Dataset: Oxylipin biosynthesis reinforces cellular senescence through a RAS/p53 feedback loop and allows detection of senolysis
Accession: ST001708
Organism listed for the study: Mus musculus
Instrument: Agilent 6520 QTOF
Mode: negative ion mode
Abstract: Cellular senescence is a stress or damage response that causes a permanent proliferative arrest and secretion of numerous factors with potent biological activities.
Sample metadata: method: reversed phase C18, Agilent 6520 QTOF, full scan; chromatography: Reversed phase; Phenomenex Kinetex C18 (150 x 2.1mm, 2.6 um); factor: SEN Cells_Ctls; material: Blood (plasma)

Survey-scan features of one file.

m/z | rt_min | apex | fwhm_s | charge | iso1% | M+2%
204.970 | 29.52 | 1.3e3 | 37 | - | - | -
768.864 | 29.52 | 1.1e3 | 67 | - | - | -
84.014 | 29.52 | 8.3e2 | 9 | - | - | -
863.571 | 29.52 | 8.1e2 | 9 | - | - | -
769.558 | 29.54 | 2.4e3 | 47 | - | - | -
143.103 | 29.54 | 1.2e3 | 11 | - | - | -
714.057 | 29.54 | 7.9e2 | 30 | - | - | -
836.556 | 29.56 | 1.7e3 | 15 | - | - | -
586.330 | 29.56 | 1.7e3 | 12 | - | - | -
723.552 | 29.56 | 1.4e3 | 5 | - | - | -
780.573 | 29.56 | 1.3e3 | 10 | - | - | -
514.893 | 29.56 | 1.1e3 | 85 | - | - | -
856.577 | 29.56 | 8.6e2 | 12 | - | - | -
213.146 | 29.57 | 1.9e3 | 7 | - | - | -
157.084 | 29.57 | 1.7e3 | 8 | - | - | -
143.036 | 29.59 | 1.3e3 | 7 | - | - | -
282.252 | 29.59 | 1.3e3 | 62 | - | - | -
661.583 | 29.59 | 9.3e2 | 23 | - | - | -
387.342 | 29.59 | 9.3e2 | 16 | - | - | -
821.585 | 29.61 | 2.1e3 | 10 | - | - | -
229.174 | 29.61 | 1.9e3 | 12 | - | - | -
241.146 | 29.61 | 1.7e3 | 21 | - | - | -
200.119 | 29.61 | 1.7e3 | 19 | - | - | -
390.313 | 29.61 | 1.5e3 | 30 | - | - | -
765.565 | 29.61 | 1.4e3 | 20 | - | - | -
185.080 | 29.61 | 1.1e3 | 23 | - | - | -
509.414 | 29.61 | 1.0e3 | 10 | - | - | -
432.326 | 29.61 | 1.0e3 | 15 | - | - | -
195.137 | 29.62 | 1.8e3 | 13 | - | - | -
566.347 | 29.62 | 1.5e3 | 41 | - | - | -
725.548 | 29.62 | 1.1e3 | 18 | - | - | -
341.235 | 29.62 | 8.9e2 | 8 | - | - | -
129.088 | 29.64 | 1.6e3 | 24 | - | - | -
717.544 | 29.64 | 1.4e3 | 17 | - | - | -
714.549 | 29.64 | 1.4e3 | 6 | - | - | -
493.440 | 29.64 | 1.2e3 | 9 | - | - | -
496.266 | 29.64 | 1.2e3 | 18 | - | - | -
521.449 | 29.64 | 9.6e2 | 17 | - | - | -
621.519 | 29.64 | 8.2e2 | 13 | - | - | -
839.588 | 29.66 | 1.3e3 | 6 | - | - | -
781.561 | 29.66 | 9.8e2 | 7 | - | - | -
815.548 | 29.66 | 9.4e2 | 19 | - | - | -
926.628 | 29.66 | 9.2e2 | 9 | - | - | -
185.186 | 29.67 | 1.5e3 | 19 | - | - | -
539.521 | 29.67 | 1.4e3 | 15 | - | - | -
563.521 | 29.67 | 1.4e3 | 11 | - | - | -
565.508 | 29.67 | 1.2e3 | 29 | - | - | -
686.484 | 29.67 | 9.0e2 | 13 | - | - | -
181.120 | 29.69 | 1.6e3 | 16 | - | - | -
181.154 | 29.69 | 1.1e3 | 16 | - | - | -
551.501 | 29.69 | 1.1e3 | 22 | - | - | -
719.572 | 29.69 | 1.1e3 | 6 | - | - | -
556.000 | 29.69 | 8.5e2 | 27 | - | - | -
723.530 | 29.71 | 1.6e3 | 12 | - | - | -
221.105 | 29.71 | 1.6e3 | 35 | - | - | -
870.606 | 29.71 | 1.4e3 | 14 | - | - | -
679.585 | 29.71 | 1.2e3 | 26 | - | - | -
609.492 | 29.71 | 1.2e3 | 9 | - | - | -
905.677 | 29.71 | 1.1e3 | 6 | - | - | -
809.587 | 29.71 | 1.1e3 | 10 | - | - | -
724.545 | 29.71 | 8.3e2 | 9 | - | - | -
715.581 | 29.73 | 1.2e3 | 12 | - | - | -
184.179 | 29.73 | 1.2e3 | 9 | - | - | -
224.028 | 29.73 | 1.1e3 | 27 | - | - | -
227.197 | 29.73 | 1.1e3 | 12 | - | - | -
695.410 | 29.73 | 9.3e2 | 7 | - | - | -
793.575 | 29.74 | 2.0e3 | 8 | - | - | -
139.108 | 29.74 | 1.9e3 | 93 | - | - | -
506.457 | 29.74 | 1.6e3 | 49 | - | - | -
465.422 | 29.74 | 1.5e3 | 14 | - | - | -
740.530 | 29.74 | 1.0e3 | 27 | - | - | -
772.648 | 29.74 | 9.9e2 | 7 | - | - | -
167.141 | 29.74 | 8.8e2 | 19 | - | - | -
109.029 | 29.74 | 8.0e2 | 31 | - | - | -
586.331 | 29.76 | 2.1e3 | 91 | - | - | -
861.553 | 29.76 | 1.8e3 | 44 | - | - | -
863.586 | 29.76 | 1.7e3 | 6 | - | - | -
727.551 | 29.76 | 1.7e3 | 15 | - | - | -
936.592 | 29.76 | 1.2e3 | 15 | - | - | -
889.578 | 29.76 | 1.2e3 | 10 | - | - | -
225.116 | 29.76 | 1.1e3 | 10 | - | - | -
665.552 | 29.76 | 1.1e3 | 10 | - | - | -
639.457 | 29.76 | 1.1e3 | 9 | - | - | -
854.596 | 29.76 | 1.0e3 | 13 | - | - | -
363.944 | 29.76 | 9.7e2 | 10 | - | - | -
770.864 | 29.76 | 8.9e2 | 12 | - | - | -
782.551 | 29.76 | 7.7e2 | 9 | - | - | -
123.080 | 29.78 | 1.6e3 | 14 | - | - | -
690.506 | 29.78 | 1.2e3 | 25 | - | - | -
645.571 | 29.78 | 8.6e2 | 10 | - | - | -
381.355 | 29.79 | 1.7e3 | 20 | - | - | -
143.035 | 29.79 | 1.7e3 | 38 | - | - | -
96.960 | 29.79 | 1.6e3 | 85 | - | - | -
662.479 | 29.79 | 8.2e2 | 7 | - | - | -
805.595 | 29.81 | 2.0e3 | 43 | - | - | -
859.616 | 29.81 | 2.0e3 | 33 | - | - | -
823.655 | 29.81 | 1.3e3 | 10 | - | - | -
840.567 | 29.81 | 1.2e3 | 14 | - | - | -
509.408 | 29.81 | 1.0e3 | 5 | - | - | -
870.620 | 29.81 | 1.0e3 | 6 | - | - | -
636.441 | 29.81 | 9.2e2 | 12 | - | - | -
732.488 | 29.81 | 7.8e2 | 12 | - | - | -
110.988 | 29.83 | 1.8e3 | 9 | - | - | -
563.512 | 29.83 | 1.3e3 | 17 | - | - | -
1055.932 | 29.83 | 1.2e3 | 22 | - | - | -
143.104 | 29.83 | 1.1e3 | 12 | - | - | -
368.361 | 29.83 | 1.1e3 | 14 | - | - | -
121.065 | 29.83 | 8.2e2 | 36 | - | - | -
605.511 | 29.83 | 7.8e2 | 7 | - | - | -
194.988 | 29.83 | 7.7e2 | 10 | - | - | -
739.520 | 29.84 | 2.3e3 | 45 | - | - | -
169.087 | 29.84 | 2.2e3 | 20 | - | - | -
339.322 | 29.84 | 1.4e3 | 6 | - | - | -
171.066 | 29.84 | 1.4e3 | 8 | - | - | -
495.420 | 29.84 | 1.0e3 | 21 | - | - | -
722.358 | 29.86 | 2.2e3 | 136 | - | - | -
879.510 | 29.86 | 2.2e3 | 18 | - | - | -
566.483 | 29.86 | 2.1e3 | 18 | - | - | -
847.639 | 29.86 | 1.9e3 | 16 | - | - | -
635.448 | 29.86 | 1.5e3 | 15 | - | - | -
595.485 | 29.86 | 1.4e3 | 8 | - | - | -
807.626 | 29.86 | 1.2e3 | 21 | - | - | -
609.504 | 29.86 | 1.2e3 | 10 | - | - | -
455.279 | 29.86 | 9.9e2 | 12 | - | - | -
157.050 | 29.88 | 1.4e3 | 37 | - | - | -
179.109 | 29.88 | 1.2e3 | 18 | - | - | -
184.177 | 29.88 | 8.9e2 | 11 | - | - | -
137.095 | 29.89 | 1.6e3 | 66 | - | - | -
137.060 | 29.89 | 1.6e3 | 70 | - | - | -
492.326 | 29.89 | 1.3e3 | 33 | - | - | -
282.249 | 29.89 | 1.0e3 | 6 | - | - | -
160.085 | 29.89 | 9.7e2 | 20 | - | - | -
714.056 | 29.89 | 8.2e2 | 18 | - | - | -
114.064 | 29.89 | 8.1e2 | 9 | - | - | -
207.171 | 29.89 | 7.7e2 | 6 | - | - | -
748.393 | 29.91 | 1.6e3 | 27 | - | - | -
739.351 | 29.91 | 1.3e3 | 15 | - | - | -
355.230 | 29.91 | 1.2e3 | 7 | - | - | -
665.315 | 29.91 | 1.2e3 | 43 | - | - | -
785.528 | 29.91 | 9.0e2 | 19 | - | - | -
1023.754 | 29.91 | 8.7e2 | 8 | - | - | -
800.549 | 29.91 | 8.4e2 | 8 | - | - | -
479.444 | 29.93 | 2.0e3 | 19 | - | - | -
84.012 | 29.93 | 1.7e3 | 24 | - | - | -
197.154 | 29.93 | 1.3e3 | 12 | - | - | -
549.507 | 29.93 | 1.1e3 | 9 | - | - | -
804.591 | 29.94 | 2.1e3 | 21 | - | - | -
695.401 | 29.94 | 1.2e3 | 7 | 1 | 71 | -
81.036 | 29.94 | 1.2e3 | 61 | - | - | -
967.563 | 29.96 | 1.6e3 | 16 | - | - | -
781.568 | 29.96 | 1.2e3 | 8 | - | - | -
371.205 | 29.96 | 1.2e3 | 11 | - | - | -
609.500 | 29.96 | 1.1e3 | 14 | - | - | -
425.323 | 29.96 | 1.1e3 | 5 | - | - | -
693.584 | 29.96 | 1.1e3 | 6 | - | - | -
707.579 | 29.96 | 1.0e3 | 5 | - | - | -
607.503 | 29.96 | 9.9e2 | 22 | - | - | -
947.739 | 29.96 | 9.8e2 | 16 | - | - | -
579.518 | 29.98 | 1.6e3 | 7 | - | - | -
737.547 | 29.98 | 1.3e3 | 15 | - | - | -
169.157 | 29.98 | 1.0e3 | 9 | - | - | -
663.574 | 29.98 | 8.2e2 | 12 | - | - | -
723.535 | 29.98 | 7.8e2 | 7 | - | - | -
157.087 | 29.99 | 1.9e3 | 13 | - | - | -
389.341 | 29.99 | 1.7e3 | 55 | - | - | -
493.436 | 29.99 | 1.3e3 | 8 | - | - | -
592.538 | 29.99 | 9.3e2 | 7 | - | - | -
817.585 | 30.01 | 2.0e3 | 11 | - | - | -
870.612 | 30.01 | 1.3e3 | 9 | - | - | -
926.615 | 30.01 | 1.1e3 | 12 | - | - | -
769.558 | 30.03 | 2.3e3 | 68 | - | - | -
297.238 | 30.03 | 1.6e3 | 10 | - | - | -
111.079 | 30.03 | 1.6e3 | 16 | - | - | -
181.121 | 30.03 | 1.4e3 | 6 | - | - | -
691.587 | 30.03 | 1.1e3 | 16 | - | - | -
566.350 | 30.03 | 1.0e3 | 7 | - | - | -
539.519 | 30.03 | 1.0e3 | 21 | - | - | -
807.641 | 30.03 | 9.3e2 | 19 | - | - | -
325.241 | 30.05 | 1.7e3 | 7 | - | - | -
133.052 | 30.05 | 1.3e3 | 64 | - | - | -
675.583 | 30.05 | 8.7e2 | 16 | - | - | -
101.024 | 30.05 | 8.6e2 | 15 | - | - | -
509.422 | 30.05 | 8.2e2 | 12 | - | - | -
288.996 | 30.06 | 1.3e3 | 36 | - | - | -
709.547 | 30.06 | 1.2e3 | 14 | - | - | -
889.576 | 30.06 | 1.2e3 | 9 | - | - | -
770.860 | 30.06 | 7.7e2 | 7 | - | - | -
381.363 | 30.08 | 1.6e3 | 10 | - | - | -
224.029 | 30.08 | 1.4e3 | 32 | - | - | -
279.223 | 30.08 | 8.4e2 | 14 | - | - | -
905.667 | 30.10 | 1.2e3 | 7 | - | - | -
579.505 | 30.10 | 1.1e3 | 12 | - | - | -
495.419 | 30.10 | 9.7e2 | 24 | - | - | -
661.590 | 30.10 | 9.0e2 | 6 | - | - | -
439.330 | 30.10 | 8.4e2 | 9 | - | - | -
311.974 | 30.10 | 8.1e2 | 27 | - | - | -
257.172 | 30.11 | 2.3e3 | 7 | - | - | -
509.413 | 30.11 | 1.4e3 | 10 | - | - | -
936.578 | 30.11 | 1.3e3 | 12 | - | - | -
390.312 | 30.11 | 1.2e3 | 12 | - | - | -
432.320 | 30.11 | 1.1e3 | 30 | - | - | -
719.571 | 30.11 | 1.0e3 | 14 | - | - | -
693.586 | 30.11 | 1.0e3 | 4 | - | - | -
772.650 | 30.11 | 9.5e2 | 15 | - | - | -
285.156 | 30.11 | 8.4e2 | 8 | - | - | -
826.598 | 30.13 | 1.4e3 | 23 | - | - | -
225.025 | 30.13 | 1.0e3 | 24 | - | - | -
690.499 | 30.15 | 1.3e3 | 16 | - | - | -
114.066 | 30.15 | 8.9e2 | 8 | - | - | -
997.075 | 30.15 | 8.8e2 | 74 | - | - | -
496.262 | 30.15 | 8.1e2 | 20 | - | - | -
769.537 | 30.16 | 2.0e3 | 15 | - | - | -
806.585 | 30.16 | 1.9e3 | 24 | - | - | -
241.135 | 30.16 | 1.7e3 | 8 | - | - | -
231.126 | 30.16 | 1.5e3 | 15 | - | - | -
795.585 | 30.16 | 1.4e3 | 21 | - | - | -
735.573 | 30.16 | 1.2e3 | 6 | - | - | -
565.512 | 30.16 | 1.1e3 | 10 | - | - | -
825.606 | 30.18 | 1.9e3 | 8 | - | - | -
721.518 | 30.18 | 1.5e3 | 10 | - | - | -
623.493 | 30.18 | 1.4e3 | 13 | - | - | -
181.155 | 30.18 | 1.1e3 | 39 | - | - | -
539.402 | 30.18 | 9.6e2 | 11 | - | - | -
663.566 | 30.18 | 9.5e2 | 11 | - | - | -
758.518 | 30.18 | 7.8e2 | 16 | - | - | -
157.086 | 30.20 | 1.9e3 | 16 | - | - | -
330.289 | 30.20 | 1.4e3 | 43 | - | - | -
165.125 | 30.20 | 1.3e3 | 37 | - | - | -
157.049 | 30.20 | 1.1e3 | 8 | - | - | -
123.045 | 30.20 | 8.4e2 | 30 | - | - | -
295.227 | 30.20 | 7.8e2 | 9 | - | - | -
754.338 | 30.21 | 1.7e3 | 21 | - | - | -
378.916 | 30.21 | 1.6e3 | 12 | - | - | -
767.555 | 30.21 | 1.6e3 | 9 | - | - | -
381.356 | 30.21 | 1.4e3 | 12 | - | - | -
738.532 | 30.21 | 1.3e3 | 12 | - | - | -
900.595 | 30.21 | 1.1e3 | 48 | - | - | -
753.565 | 30.21 | 1.1e3 | 10 | - | - | -
173.081 | 30.21 | 9.1e2 | 19 | - | - | -
695.587 | 30.21 | 8.7e2 | 6 | - | - | -
284.931 | 30.23 | 2.1e3 | 38 | - | - | -
179.106 | 30.23 | 1.0e3 | 18 | - | - | -
506.451 | 30.23 | 9.7e2 | 9 | - | - | -
423.354 | 30.23 | 9.3e2 | 10 | - | - | -
823.557 | 30.23 | 9.1e2 | 12 | - | - | -
167.139 | 30.23 | 9.1e2 | 60 | - | - | -
552.498 | 30.23 | 9.1e2 | 8 | - | - | -
111.079 | 30.25 | 1.5e3 | 83 | - | - | -
702.544 | 30.25 | 1.4e3 | 18 | - | - | -
193.119 | 30.25 | 1.2e3 | 13 | - | - | -
183.068 | 30.25 | 1.1e3 | 9 | - | - | -
709.536 | 30.25 | 1.0e3 | 6 | - | - | -
432.342 | 30.25 | 9.8e2 | 22 | - | - | -
535.457 | 30.25 | 9.3e2 | 6 | - | - | -
93.033 | 30.25 | 8.0e2 | 10 | - | - | -
793.569 | 30.26 | 1.7e3 | 14 | - | - | -
821.605 | 30.26 | 1.6e3 | 12 | - | - | -
864.611 | 30.26 | 1.5e3 | 15 | - | - | -
721.593 | 30.26 | 1.3e3 | 8 | - | - | -
756.555 | 30.26 | 1.2e3 | 17 | - | - | -
1105.225 | 30.26 | 1.2e3 | 18 | - | - | -
793.667 | 30.26 | 1.1e3 | 6 | - | - | -
723.554 | 30.26 | 1.1e3 | 12 | - | - | -
784.527 | 30.26 | 9.0e2 | 8 | - | - | -
171.090 | 30.28 | 1.6e3 | 8 | - | - | -
713.607 | 30.28 | 1.4e3 | 45 | - | - | -
694.486 | 30.28 | 1.3e3 | 26 | - | - | -
184.177 | 30.28 | 1.0e3 | 18 | - | - | -
690.515 | 30.30 | 1.3e3 | 15 | - | - | -
84.014 | 30.30 | 1.3e3 | 21 | - | - | -
579.508 | 30.30 | 1.1e3 | 12 | - | - | -
869.619 | 30.31 | 1.9e3 | 16 | - | - | -
794.580 | 30.31 | 1.7e3 | 9 | - | - | -
498.914 | 30.31 | 1.7e3 | 49 | - | - | -
321.176 | 30.31 | 1.5e3 | 20 | - | - | -
723.541 | 30.31 | 1.5e3 | 13 | 1 | 64 | -
239.130 | 30.31 | 1.3e3 | 12 | - | - | -
1052.256 | 30.31 | 1.2e3 | 31 | - | - | -
195.137 | 30.33 | 1.9e3 | 26 | - | - | -
381.363 | 30.33 | 1.7e3 | 4 | - | - | -
748.624 | 30.33 | 1.6e3 | 10 | - | - | -
551.519 | 30.33 | 1.4e3 | 12 | - | - | -
693.585 | 30.33 | 9.2e2 | 11 | - | - | -
577.516 | 30.35 | 1.6e3 | 52 | - | - | -
715.055 | 30.35 | 9.2e2 | 43 | - | - | -
996.078 | 30.35 | 9.0e2 | 87 | - | - | -
1135.714 | 30.35 | 8.6e2 | 11 | - | - | -
556.001 | 30.35 | 8.5e2 | 36 | - | - | -
675.577 | 30.35 | 7.6e2 | 7 | - | - | -
378.918 | 30.37 | 2.2e3 | 56 | - | - | -
852.610 | 30.37 | 1.6e3 | 9 | - | - | -
768.381 | 30.37 | 1.0e3 | 15 | - | - | -
709.942 | 30.38 | 1.0e3 | 56 | - | - | -
705.540 | 30.40 | 1.8e3 | 21 | - | - | -
185.186 | 30.40 | 1.8e3 | 30 | - | - | -
109.065 | 30.40 | 1.2e3 | 21 | - | - | -
801.596 | 30.40 | 9.7e2 | 7 | - | - | -
135.078 | 30.40 | 9.5e2 | 13 | - | - | -
121.064 | 30.40 | 8.5e2 | 14 | - | - | -
704.595 | 30.42 | 2.2e3 | 64 | - | - | -
869.608 | 30.42 | 2.1e3 | 18 | - | - | -
297.242 | 30.42 | 1.9e3 | 22 | - | - | -
753.338 | 30.42 | 1.5e3 | 45 | - | - | -
780.579 | 30.42 | 1.3e3 | 13 | - | - | -
871.592 | 30.42 | 1.3e3 | 18 | - | - | -
323.162 | 30.42 | 1.2e3 | 12 | - | - | -
717.567 | 30.42 | 1.2e3 | 11 | - | - | -
800.551 | 30.42 | 1.1e3 | 11 | - | - | -
802.581 | 30.42 | 1.1e3 | 17 | - | - | -
771.646 | 30.43 | 1.7e3 | 12 | - | - | -
123.080 | 30.43 | 1.4e3 | 42 | - | - | -
795.580 | 30.45 | 1.6e3 | 54 | - | - | -
137.061 | 30.45 | 1.2e3 | 58 | - | - | -
796.414 | 30.47 | 1.7e3 | 45 | - | - | -
739.518 | 30.47 | 1.6e3 | 12 | - | - | -
810.542 | 30.47 | 1.1e3 | 6 | - | - | -
724.524 | 30.47 | 1.0e3 | 13 | - | - | -
381.366 | 30.48 | 2.2e3 | 9 | - | - | -
732.550 | 30.48 | 1.2e3 | 27 | - | - | -
171.095 | 30.50 | 1.8e3 | 10 | - | - | -
89.027 | 30.50 | 1.5e3 | 16 | - | - | -
661.589 | 30.50 | 8.7e2 | 9 | - | - | -
517.360 | 30.50 | 7.7e2 | 27 | - | - | -
793.576 | 30.52 | 1.8e3 | 12 | - | - | -
748.391 | 30.52 | 1.8e3 | 39 | - | - | -
293.175 | 30.52 | 1.7e3 | 52 | - | - | -
273.136 | 30.52 | 1.3e3 | 14 | - | - | -
753.564 | 30.52 | 1.2e3 | 10 | - | - | -
1135.715 | 30.52 | 9.8e2 | 12 | - | - | -
523.402 | 30.52 | 8.6e2 | 8 | - | - | -
782.559 | 30.52 | 8.1e2 | 9 | - | - | -
738.522 | 30.53 | 1.6e3 | 12 | - | - | -
143.103 | 30.53 | 9.8e2 | 14 | - | - | -
157.087 | 30.55 | 1.7e3 | 18 | - | - | -
110.987 | 30.55 | 1.7e3 | 17 | - | - | -
767.558 | 30.55 | 1.3e3 | 13 | - | - | -
796.581 | 30.55 | 9.9e2 | 43 | - | - | -
805.454 | 30.57 | 2.3e3 | 130 | - | - | -
754.345 | 30.57 | 1.9e3 | 12 | - | - | -
840.569 | 30.57 | 1.8e3 | 21 | - | - | -
854.598 | 30.57 | 1.7e3 | 39 | - | - | -
870.594 | 30.57 | 1.6e3 | 37 | - | - | -
832.524 | 30.57 | 1.5e3 | 30 | - | - | -
821.635 | 30.57 | 1.5e3 | 17 | - | - | -
739.357 | 30.57 | 1.4e3 | 36 | - | - | -
623.488 | 30.57 | 1.4e3 | 18 | - | - | -
853.592 | 30.57 | 1.2e3 | 10 | - | - | -
876.147 | 30.57 | 1.1e3 | 73 | - | - | -
712.482 | 30.57 | 1.0e3 | 12 | - | - | -
635.537 | 30.57 | 1.0e3 | 16 | - | - | -
565.504 | 30.57 | 9.9e2 | 6 | - | - | -
184.178 | 30.58 | 1.3e3 | 46 | - | - | -
171.066 | 30.58 | 1.3e3 | 19 | - | - | -
663.589 | 30.58 | 1.0e3 | 47 | - | - | -
221.155 | 30.60 | 1.4e3 | 15 | - | - | -
282.251 | 30.60 | 1.3e3 | 42 | - | - | -
181.120 | 30.60 | 1.1e3 | 25 | - | - | -
157.051 | 30.60 | 1.1e3 | 19 | - | - | -
160.085 | 30.60 | 1.0e3 | 33 | - | - | -
101.022 | 30.60 | 9.4e2 | 20 | - | - | -
496.264 | 30.60 | 8.1e2 | 9 | - | - | -
325.308 | 30.62 | 2.2e3 | 66 | - | - | -
708.501 | 30.62 | 2.1e3 | 49 | - | - | -
863.612 | 30.62 | 1.9e3 | 6 | - | - | -
888.570 | 30.62 | 1.9e3 | 39 | - | - | -
753.548 | 30.62 | 1.6e3 | 12 | - | - | -
341.964 | 30.62 | 9.2e2 | 15 | - | - | -
145.051 | 30.63 | 1.8e3 | 22 | - | - | -
787.540 | 30.63 | 8.9e2 | 18 | - | - | -
368.361 | 30.63 | 8.5e2 | 47 | - | - | -
767.547 | 30.65 | 1.5e3 | 20 | - | - | -
732.540 | 30.65 | 1.3e3 | 12 | - | - | -
133.054 | 30.65 | 1.3e3 | 14 | - | - | -
153.056 | 30.65 | 1.2e3 | 23 | - | - | -
591.527 | 30.65 | 1.1e3 | 8 | - | - | -
114.064 | 30.65 | 8.9e2 | 8 | - | - | -
864.593 | 30.67 | 1.7e3 | 12 | - | - | -
509.416 | 30.67 | 1.4e3 | 13 | - | - | -
807.624 | 30.67 | 1.3e3 | 11 | - | - | -
777.433 | 30.67 | 1.3e3 | 15 | - | - | -
247.119 | 30.67 | 1.3e3 | 21 | - | - | -
231.126 | 30.67 | 1.2e3 | 18 | - | - | -
194.989 | 30.67 | 9.2e2 | 13 | - | - | -
695.589 | 30.67 | 8.7e2 | 10 | - | - | -
169.086 | 30.68 | 2.2e3 | 13 | - | - | -
846.628 | 30.68 | 1.5e3 | 9 | - | - | -
227.198 | 30.68 | 1.1e3 | 8 | - | - | -
683.193 | 30.68 | 1.1e3 | 21 | - | - | -
514.893 | 30.68 | 1.1e3 | 100 | - | - | -
677.599 | 30.68 | 1.0e3 | 11 | - | - | -
607.524 | 30.68 | 8.8e2 | 9 | - | - | -
721.499 | 30.70 | 1.8e3 | 13 | - | - | -
780.563 | 30.70 | 1.5e3 | 72 | - | - | -
814.548 | 30.70 | 1.3e3 | 81 | - | - | -
151.074 | 30.70 | 1.1e3 | 11 | - | - | -
121.064 | 30.70 | 7.9e2 | 16 | - | - | -
859.615 | 30.72 | 2.2e3 | 58 | - | - | -
351.325 | 30.72 | 1.9e3 | 58 | - | - | -
721.511 | 30.72 | 1.8e3 | 22 | - | - | -
566.340 | 30.72 | 1.3e3 | 11 | - | - | -
